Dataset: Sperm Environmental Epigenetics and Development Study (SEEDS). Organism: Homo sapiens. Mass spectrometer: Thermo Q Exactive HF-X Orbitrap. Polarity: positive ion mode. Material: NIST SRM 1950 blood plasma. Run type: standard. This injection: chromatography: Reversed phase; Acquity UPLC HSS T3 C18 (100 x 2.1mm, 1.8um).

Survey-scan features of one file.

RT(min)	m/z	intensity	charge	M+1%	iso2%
15.97	95.0856	3.6e6	-	-	-
15.97	532.3378	2.5e6	-	-	-
15.97	81.0699	2.0e6	-	-	-
15.97	105.0700	1.6e6	-	-	-
15.97	121.1013	1.6e6	-	-	-
15.97	94.0414	1.5e6	-	-	-
15.97	265.2524	1.3e6	-	-	-
15.97	161.1326	1.2e6	-	-	-
15.97	93.0700	9.4e5	-	-	-
15.97	149.1326	8.9e5	-	-	-
15.97	163.1118	4.1e5	-	-	-
15.97	176.1282	3.8e5	-	-	-
15.97	356.2066	3.6e5	-	-	-
15.97	151.1119	3.5e5	-	-	-
16.00	391.2843	1.9e6	-	-	-
16.00	119.0857	1.3e6	-	-	-
16.00	120.9783	5.5e5	-	-	-
16.00	136.1122	3.8e5	-	-	-
16.02	279.2318	1.1e7	-	-	-
16.02	335.1513	9.4e6	-	-	-
16.02	333.1510	8.5e6	-	-	-
16.02	409.2948	3.7e6	-	-	-
16.02	415.2819	2.5e6	-	-	-
16.02	337.2347	8.1e5	-	-	-
16.02	393.2998	7.8e5	-	-	-
16.04	427.3046	9.2e6	-	-	-
16.04	365.2661	1.7e6	-	-	-
16.04	305.2449	1.2e6	-	-	-
16.04	131.9798	3.8e5	-	-	-
16.04	109.0762	3.7e5	-	-	-
16.04	158.0965	2.6e5	-	-	-
16.06	378.3342	2.8e6	-	-	-
16.06	297.2786	2.3e6	-	-	-
16.06	489.3553	2.2e6	1	29	-
16.06	311.2554	2.2e6	-	-	-
16.06	517.3140	1.2e6	-	-	-
16.06	455.2982	1.1e6	-	-	-
16.06	461.3239	9.2e5	-	-	-
16.06	112.1122	4.5e5	-	-	-
16.06	756.8693	4.5e5	-	-	-
16.06	414.2697	3.7e5	-	-	-
16.06	223.1304	3.3e5	-	-	-
16.06	155.0317	2.8e5	-	-	-
16.09	506.3610	5.5e6	-	-	-
16.09	335.2555	3.1e6	-	-	-
16.09	164.9900	3.6e5	-	-	-
16.09	150.1126	3.2e5	-	-	-
16.09	190.9777	3.2e5	-	-	-
16.11	184.0735	4.0e6	-	-	-
16.11	533.3819	8.0e5	-	-	-
16.11	179.0680	3.4e5	-	-	-
16.11	166.0093	3.4e5	-	-	-
16.14	427.2819	8.7e6	-	-	-
16.14	417.2978	7.3e5	-	-	-
16.14	323.2920	4.8e5	-	-	-
16.14	307.2607	3.9e5	-	-	-
16.17	464.3137	6.9e6	-	-	-
16.17	515.3716	2.0e6	-	-	-
16.17	494.3606	2.0e6	-	-	-
16.17	530.3584	1.7e6	-	-	-
16.17	94.0414	1.2e6	-	-	-
16.17	419.3150	6.3e5	-	-	-
16.18	431.2091	9.1e6	-	-	-
16.18	81.0699	7.3e6	-	-	-
16.18	123.1169	6.4e6	-	-	-
16.18	137.1326	4.5e6	-	-	-
16.18	369.3520	2.2e6	-	-	-
16.18	491.3727	2.2e6	-	-	-
16.18	493.3138	1.8e6	-	-	-
16.18	83.0856	1.8e6	-	-	-
16.18	93.0700	1.1e6	-	-	-
16.18	475.3396	9.3e5	-	-	-
16.21	339.2893	4.7e6	-	-	-
16.21	513.3555	1.3e6	-	-	-
16.21	227.0061	3.6e5	-	-	-
16.21	133.0027	3.3e5	-	-	-
16.23	451.3032	3.0e6	-	-	-
16.25	184.0734	3.9e6	-	-	-
16.25	305.1572	1.5e6	-	-	-
16.28	97.0285	1.0e6	-	-	-
16.28	142.0864	3.5e5	-	-	-
16.30	308.9722	4.6e5	-	-	-
16.30	160.9533	4.2e5	-	-	-
16.30	100.0839	3.6e5	-	-	-
16.30	356.2067	3.5e5	-	-	-
16.30	174.1278	2.8e5	-	-	-
16.33	535.3975	1.0e7	1	31	-
16.33	247.2420	5.0e6	-	-	-
16.33	335.1252	3.1e6	-	-	-
16.33	94.8187	2.8e6	-	-	-
16.33	463.3395	2.8e6	-	-	-
16.33	301.1409	2.1e6	-	-	-
16.33	121.1013	1.7e6	-	-	-
16.33	135.1170	1.6e6	-	-	-
16.33	559.3974	1.4e6	-	-	-
16.33	443.3133	1.3e6	-	-	-
16.33	467.3136	1.2e6	-	-	-
16.33	235.1694	9.0e5	-	-	-
16.33	107.0856	8.1e5	-	-	-
16.33	125.0962	6.3e5	-	-	-
16.33	167.1058	5.3e5	-	-	-
16.33	245.0784	5.0e5	-	-	-
16.33	223.1304	3.8e5	-	-	-
16.33	337.3075	3.7e5	-	-	-
16.33	127.0755	3.2e5	-	-	-
16.35	281.2475	5.0e6	-	-	-
16.35	156.0997	3.2e6	-	-	-
16.35	411.3103	2.2e6	-	-	-
16.35	464.3584	1.4e6	-	-	-
16.35	367.1936	9.1e5	-	-	-
16.35	127.0391	4.9e5	-	-	-
16.35	99.0420	3.5e5	-	-	-
16.37	325.2712	1.5e6	-	-	-
16.42	487.3397	1.4e6	-	-	-
16.42	477.3554	8.0e5	-	-	-
16.42	153.9772	5.1e5	-	-	-
16.42	467.3735	4.5e5	-	-	-
16.42	180.9804	4.5e5	-	-	-
16.42	174.0819	4.4e5	-	-	-
16.42	118.1250	4.3e5	-	-	-
16.42	227.0061	3.9e5	-	-	-
16.42	84.9597	3.9e5	-	-	-
16.45	323.2555	5.8e5	-	-	-
16.45	220.0141	3.4e5	-	-	-
16.45	160.1333	3.2e5	-	-	-
16.45	106.9638	3.1e5	-	-	-
16.45	168.0079	3.0e5	-	-	-
16.45	113.0710	2.9e5	-	-	-
16.48	166.9808	6.3e5	-	-	-
16.48	156.9983	4.2e5	-	-	-
16.48	110.0965	2.9e5	-	-	-
16.50	563.4287	6.4e6	1	40	-
16.50	263.2368	2.8e6	-	-	-
16.50	445.3290	1.6e6	1	28	-
16.50	148.0969	4.6e5	-	-	-
16.50	187.0578	3.6e5	-	-	-
16.50	110.0578	3.3e5	-	-	-
16.53	469.3289	1.0e7	1	30	-
16.53	223.1692	5.3e6	-	-	-
16.53	80.9479	3.2e6	-	-	-
16.53	82.9449	1.0e6	-	-	-
16.53	162.9071	3.6e5	-	-	-
16.55	561.4129	7.9e6	1	33	-
16.55	156.0996	3.5e6	-	-	-
16.55	489.3552	2.9e6	1	29	-
16.55	447.3460	2.7e6	1	26	-
16.55	521.4204	2.6e6	-	-	-
16.55	131.0002	9.1e5	-	-	-
16.55	393.2973	8.6e5	-	-	-
16.55	209.0785	8.0e5	-	-	-
16.55	237.1097	7.7e5	-	-	-
16.55	267.0326	4.9e5	-	-	-
16.55	302.1442	4.9e5	-	-	-
16.55	194.0070	4.3e5	-	-	-
16.55	191.9772	3.7e5	-	-	-
16.55	179.1045	3.4e5	-	-	-
16.55	227.0889	3.2e5	-	-	-
16.58	541.3868	2.7e6	1	34	-
16.58	457.3289	7.1e5	-	-	-
16.58	129.0911	4.3e5	-	-	-
16.60	379.2818	4.3e6	-	-	-
16.60	589.4443	7.8e5	-	-	-
16.60	208.0115	7.6e5	-	-	-
16.60	176.1282	4.6e5	-	-	-
16.60	233.0785	3.6e5	-	-	-
16.60	213.0066	3.5e5	-	-	-
16.60	111.0918	3.1e5	-	-	-
16.63	167.9882	2.5e6	-	-	-
16.63	157.0253	6.7e5	-	-	-
16.66	491.3709	1.0e7	1	31	-
16.66	156.0996	4.3e6	-	-	-
16.66	153.1275	4.1e6	-	-	-
16.66	135.1169	1.4e6	-	-	-
16.68	109.1013	9.3e6	-	-	-
16.68	249.2575	8.4e6	-	-	-
16.68	369.3514	7.2e6	1	32	-
16.68	469.3889	4.9e6	1	18	-
16.68	459.2402	4.8e6	-	-	-
16.68	81.0699	4.3e6	-	-	-
16.68	365.3238	4.0e6	-	-	-
16.68	279.2318	3.9e6	-	-	-
16.68	615.4598	3.8e6	1	26	-
16.68	123.1169	3.4e6	-	-	-
16.68	449.3624	2.9e6	1	33	-
16.68	575.4673	2.7e6	-	-	-
16.68	137.1326	2.2e6	-	-	-
16.68	577.4829	1.6e6	-	-	-
16.68	431.3520	1.4e6	-	-	-
16.68	94.0414	1.4e6	-	-	-
16.68	433.3677	1.3e6	-	-	-
16.68	593.4780	1.3e6	-	-	-
16.68	435.3443	1.2e6	-	-	-
16.68	251.2005	8.7e5	-	-	-
16.68	179.1431	8.3e5	-	-	-
16.68	403.3569	7.8e5	-	-	-
16.68	459.3444	7.1e5	-	-	-
16.68	161.1326	5.5e5	-	-	-
16.68	545.4183	5.4e5	-	-	-
16.68	613.4441	5.0e5	-	-	-
16.70	461.2406	7.8e6	-	-	-
